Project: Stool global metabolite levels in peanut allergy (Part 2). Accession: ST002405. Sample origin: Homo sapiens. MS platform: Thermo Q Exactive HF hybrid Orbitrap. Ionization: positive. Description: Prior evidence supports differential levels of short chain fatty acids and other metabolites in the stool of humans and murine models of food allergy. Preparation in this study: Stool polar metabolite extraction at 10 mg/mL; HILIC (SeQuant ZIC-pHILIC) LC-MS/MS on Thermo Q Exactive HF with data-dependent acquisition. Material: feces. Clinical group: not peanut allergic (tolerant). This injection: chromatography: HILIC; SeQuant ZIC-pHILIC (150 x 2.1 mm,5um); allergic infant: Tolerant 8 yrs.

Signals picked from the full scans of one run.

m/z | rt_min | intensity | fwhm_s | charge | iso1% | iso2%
309.1820 | 3.61 | 4.8e5 | 11 | - | - | -
164.0709 | 3.61 | 4.3e5 | 22 | - | - | -
607.3125 | 3.61 | 3.8e5 | 12 | 1 | 33 | -
302.2083 | 3.61 | 3.7e5 | 20 | - | - | -
332.1485 | 3.61 | 1.7e5 | 18 | - | - | -
472.2784 | 3.61 | 1.5e5 | 19 | - | - | -
266.1397 | 3.61 | 1.5e5 | 34 | - | - | -
136.0762 | 3.61 | 1.5e5 | 31 | - | - | -
218.1390 | 3.64 | 3.6e5 | 39 | - | - | -
253.1556 | 3.64 | 2.3e5 | 20 | - | - | -
287.1980 | 3.64 | 1.6e5 | 30 | - | - | -
472.2838 | 3.64 | 1.4e5 | 8 | - | - | -
207.1130 | 3.64 | 1.4e5 | 13 | - | - | -
273.1241 | 3.67 | 6.4e5 | 29 | - | - | -
215.1393 | 3.67 | 2.5e5 | 31 | - | - | -
209.1176 | 3.67 | 2.0e5 | 21 | - | - | -
416.2104 | 3.67 | 1.7e5 | 26 | - | - | -
192.1598 | 3.70 | 4.7e5 | 19 | - | - | -
307.1652 | 3.70 | 3.8e5 | 15 | - | - | -
117.1026 | 3.70 | 3.6e5 | 14 | - | - | -
212.1495 | 3.70 | 3.3e5 | 17 | - | - | -
196.0973 | 3.70 | 2.2e5 | 29 | - | - | -
302.1975 | 3.70 | 2.1e5 | 14 | - | - | -
319.1667 | 3.70 | 2.0e5 | 10 | - | - | -
166.0866 | 3.70 | 1.8e5 | 54 | - | - | -
249.1273 | 3.70 | 1.8e5 | 16 | - | - | -
142.1231 | 3.70 | 1.3e5 | 24 | - | - | -
273.1227 | 3.72 | 5.2e5 | 42 | - | - | -
246.1700 | 3.72 | 2.0e5 | 28 | - | - | -
152.1285 | 3.72 | 1.5e5 | 24 | - | - | -
234.1336 | 3.72 | 1.4e5 | 22 | - | - | -
249.1248 | 3.72 | 1.4e5 | 23 | - | - | -
128.1075 | 3.77 | 5.0e5 | 36 | - | - | -
596.3558 | 3.77 | 2.4e5 | 10 | - | - | -
347.2411 | 3.77 | 1.4e5 | 34 | - | - | -
86.0971 | 3.79 | 4.0e5 | 40 | - | - | -
307.1666 | 3.79 | 2.7e5 | 35 | - | - | -
165.0486 | 3.79 | 1.5e5 | 16 | - | - | -
195.1230 | 3.81 | 7.9e5 | 21 | - | - | -
323.1978 | 3.81 | 3.8e5 | 14 | - | - | -
264.1345 | 3.81 | 3.2e5 | 43 | - | - | -
210.0764 | 3.81 | 2.8e5 | 31 | - | - | -
244.0977 | 3.81 | 2.5e5 | 29 | - | - | -
182.1292 | 3.81 | 2.5e5 | 20 | - | - | -
287.1954 | 3.81 | 1.7e5 | 41 | - | - | -
222.1133 | 3.81 | 1.5e5 | 12 | - | - | -
116.0711 | 3.81 | 1.4e5 | 18 | - | - | -
143.1183 | 3.83 | 5.1e5 | 14 | - | - | -
284.1960 | 3.83 | 3.6e5 | 17 | - | - | -
364.2676 | 3.83 | 2.2e5 | 41 | - | - | -
364.2709 | 3.83 | 2.1e5 | 19 | - | - | -
115.0951 | 3.83 | 1.5e5 | 15 | - | - | -
145.0975 | 3.85 | 7.9e5 | 16 | - | - | -
173.1289 | 3.85 | 4.7e5 | 21 | - | - | -
252.1337 | 3.85 | 2.8e5 | 24 | - | - | -
246.1708 | 3.85 | 2.4e5 | 16 | - | - | -
207.1133 | 3.85 | 1.5e5 | 19 | - | - | -
354.1432 | 3.85 | 1.4e5 | 46 | - | - | -
472.2468 | 3.87 | 3.8e5 | 38 | 1 | 25 | -
323.1610 | 3.87 | 3.0e5 | 87 | - | - | -
231.1337 | 3.87 | 2.7e5 | 8 | - | - | -
354.1925 | 3.87 | 2.7e5 | 21 | - | - | -
135.1020 | 3.87 | 2.1e5 | 26 | - | - | -
232.1746 | 3.87 | 2.0e5 | 17 | - | - | -
309.0883 | 3.87 | 1.5e5 | 43 | - | - | -
139.0182 | 3.87 | 1.5e5 | 23 | - | - | -
250.1189 | 3.89 | 3.7e5 | 17 | - | - | -
219.1132 | 3.89 | 3.2e5 | 14 | - | - | -
305.1505 | 3.89 | 1.8e5 | 33 | - | - | -
354.1465 | 3.89 | 1.5e5 | 39 | - | - | -
236.0911 | 3.89 | 1.5e5 | 25 | - | - | -
103.0872 | 3.89 | 1.4e5 | 16 | - | - | -
152.0169 | 3.89 | 1.4e5 | 10 | - | - | -
285.1813 | 3.89 | 1.4e5 | 97 | - | - | -
240.0870 | 3.92 | 5.8e5 | 16 | - | - | -
342.1535 | 3.92 | 4.0e5 | 34 | - | - | -
264.0869 | 3.92 | 3.4e5 | 21 | - | - | -
175.1081 | 3.92 | 2.3e5 | 31 | - | - | -
244.0962 | 3.92 | 1.9e5 | 24 | - | - | -
185.0813 | 3.92 | 1.3e5 | 38 | - | - | -
342.1561 | 3.94 | 3.8e5 | 34 | - | - | -
221.0925 | 3.94 | 3.6e5 | 11 | - | - | -
252.1233 | 3.94 | 3.3e5 | 39 | - | - | -
354.1896 | 3.94 | 2.8e5 | 34 | - | - | -
167.9941 | 3.94 | 2.5e5 | 13 | - | - | -
135.1020 | 3.94 | 2.0e5 | 23 | - | - | -
218.1025 | 3.94 | 1.5e5 | 31 | - | - | -
169.0976 | 3.94 | 1.5e5 | 14 | - | - | -
223.1078 | 3.94 | 1.3e5 | 42 | - | - | -
150.0588 | 3.94 | 1.3e5 | 15 | - | - | -
144.9825 | 3.96 | 2.7e5 | 20 | - | - | -
231.1347 | 3.96 | 2.4e5 | 24 | - | - | -
308.1477 | 3.96 | 1.6e5 | 72 | - | - | -
230.1024 | 3.99 | 1.8e5 | 13 | - | - | -
213.1237 | 3.99 | 1.4e5 | 16 | - | - | -
143.1184 | 3.99 | 1.4e5 | 9 | - | - | -
174.0554 | 4.05 | 6.2e5 | 42 | - | - | -
250.1189 | 4.05 | 3.4e5 | 16 | - | - | -
265.1173 | 4.05 | 2.8e5 | 72 | - | - | -
264.1351 | 4.05 | 2.3e5 | 52 | - | - | -
